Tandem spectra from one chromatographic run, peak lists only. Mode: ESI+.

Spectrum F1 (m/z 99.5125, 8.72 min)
masses = [79.0009,79.0810,79.9965,88.0042,89.0040,97.0100,98.0070];
heights = [6,4,6,50,8,100,23];

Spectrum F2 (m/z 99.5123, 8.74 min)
masses = [78.9984,83.9950,88.0036,89.0013,97.0087,97.9028,98.0061];
heights = [15,4,37,12,100,5,44];

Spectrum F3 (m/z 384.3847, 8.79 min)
masses = [83.0847,85.0999,111.1150,116.0086,139.1133,171.0329,171.0859,196.1361,367.3774,384.3870];
heights = [16,21,20,12,16,15,15,13,19,100];

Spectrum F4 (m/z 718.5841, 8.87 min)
masses = [81.0690,254.2808,266.2859,284.2968,285.2995,520.5051,538.5224,539.5242,556.5298,557.5415];
heights = [9,13,38,20,12,11,93,42,100,43];

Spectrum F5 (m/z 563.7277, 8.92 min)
masses = [81.0303,115.0771,117.0944,237.2221,282.2805,283.2685,310.3138,311.3009,380.2432,389.2568];
heights = [46,39,36,44,77,100,50,35,42,77];

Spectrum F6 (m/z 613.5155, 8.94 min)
masses = [133.1024,137.0563,233.7482,309.2896,386.2420,610.3593,610.9124,611.3674,611.5048,613.5188];
heights = [5,5,4,5,4,36,5,7,32,100];

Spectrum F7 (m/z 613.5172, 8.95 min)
masses = [123.0401,196.1362,250.2708,267.1589,281.0764,304.9946,610.3593,611.3599,611.5015,613.5201];
heights = [6,6,8,6,6,6,24,9,52,100];

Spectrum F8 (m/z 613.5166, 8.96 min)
masses = [123.0408,194.0776,283.2649,315.1526,333.2843,583.7537,610.3673,611.3599,611.5045,613.5161];
heights = [4,4,4,4,4,4,24,8,47,100];

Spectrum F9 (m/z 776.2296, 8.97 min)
masses = [223.0647,225.0445,243.9409,264.2679,285.0112,299.0594,355.0706,371.1018,693.9904,736.0396];
heights = [24,49,25,27,51,57,67,71,100,24];

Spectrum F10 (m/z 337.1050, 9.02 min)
masses = [83.0898,85.1000,97.0987,125.1351,139.1107,173.0941,219.1528,268.0941,321.3155,337.1072];
heights = [3,3,3,3,4,3,4,3,5,100];

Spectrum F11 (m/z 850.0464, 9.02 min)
masses = [87.0430,99.0795,117.0924,137.1084,175.1353,233.1742,675.9804,808.0009,809.0124,846.0867];
heights = [8,8,15,8,14,10,12,100,13,11];

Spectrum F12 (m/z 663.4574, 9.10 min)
masses = [327.0753,383.1406,439.2070,440.2052,495.2669,496.2707,551.3322,607.3902,608.3904,663.4603];
heights = [72,90,80,18,100,34,47,73,24,69];

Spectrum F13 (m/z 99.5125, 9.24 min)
masses = [79.9937,88.0042,89.0044,97.0102,98.0052];
heights = [6,100,24,77,52];

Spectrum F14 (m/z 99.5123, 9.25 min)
masses = [78.9991,83.0845,88.0041,91.0007,96.9588,97.0095,97.0383,97.0971,98.0071];
heights = [6,4,69,6,6,100,3,3,23];

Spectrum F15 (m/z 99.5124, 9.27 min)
masses = [78.9985,88.0024,89.0013,95.0035,97.0099,98.0094];
heights = [6,31,13,4,100,21];

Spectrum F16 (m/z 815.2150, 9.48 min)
masses = [221.0856,225.0427,239.0950,264.2690,285.0094,299.0637,300.0608,355.0714,356.0725,360.0283];
heights = [28,33,53,60,25,57,27,100,64,26];

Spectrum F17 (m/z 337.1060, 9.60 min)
masses = [109.0940,154.9666,169.0871,193.0642,202.0150,205.1191,229.0490,233.1613,245.0725,337.1075];
heights = [8,10,8,8,10,9,8,14,10,100];

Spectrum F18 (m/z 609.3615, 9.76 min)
masses = [109.0975,118.0982,132.0896,133.0912,141.0576,171.1221,264.2657,310.3238,339.2911,609.3608];
heights = [5,6,5,6,5,5,13,7,6,100];

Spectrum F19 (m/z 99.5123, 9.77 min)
masses = [78.9992,83.9955,88.0028,88.9990,92.9484,97.0101,98.0060];
heights = [55,20,89,25,22,100,61];

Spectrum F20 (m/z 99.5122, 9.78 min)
masses = [88.0045,89.0025,96.0086,97.0100,97.0776,98.0059];
heights = [12,9,10,100,2,13];

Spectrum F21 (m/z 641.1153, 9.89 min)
masses = [81.0305,99.0794,108.0851,117.0894,186.1261,351.2232,389.2513,409.2689,438.2904,447.2977];
heights = [85,85,54,95,67,57,74,100,72,63];

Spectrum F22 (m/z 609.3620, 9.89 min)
masses = [85.0992,236.2371,237.2404,243.0880,250.2572,264.2718,265.2745,590.5928,591.5928,609.3615];
heights = [4,14,5,5,18,22,9,10,10,100];

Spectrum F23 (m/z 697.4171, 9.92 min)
masses = [95.0868,112.9912,132.1023,161.1443,185.0168,229.0052,243.0833,337.1122,401.2293,697.4143];
heights = [3,4,3,4,4,6,4,3,5,100];

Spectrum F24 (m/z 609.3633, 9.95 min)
masses = [87.0454,119.0874,147.1234,237.1662,264.2700,283.2704,590.5743,590.6113,607.5341,609.3621];
heights = [4,5,4,3,13,4,6,4,5,100];

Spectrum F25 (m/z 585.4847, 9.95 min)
masses = [89.0584,95.0907,133.0993,264.2710,280.3004,306.2787,566.5403,582.2817,582.3659,585.4874];
heights = [6,7,9,11,7,8,15,10,10,100];

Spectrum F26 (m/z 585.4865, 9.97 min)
masses = [80.9467,89.0615,95.0833,108.0882,234.8293,284.3078,371.2181,566.5466,567.5591,585.4866];
heights = [11,9,11,6,5,5,5,7,7,100];

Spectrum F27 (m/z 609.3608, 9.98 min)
masses = [95.0843,145.0934,160.0763,236.2404,250.2573,264.2697,590.5846,607.5374,607.5803,609.3640];
heights = [8,5,6,7,8,9,11,6,6,100];

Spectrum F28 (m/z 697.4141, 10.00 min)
masses = [86.0964,123.0428,137.0583,172.0677,189.1656,190.9036,237.1638,240.1101,327.2409,697.4174];
heights = [7,5,8,4,6,7,5,6,5,100];

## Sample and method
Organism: Homo sapiens
Mass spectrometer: maXis
Extract: 90% EtOH
Material: stool
Treatment: antibiotic use within <1 week
Clinical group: vaginal birth
Data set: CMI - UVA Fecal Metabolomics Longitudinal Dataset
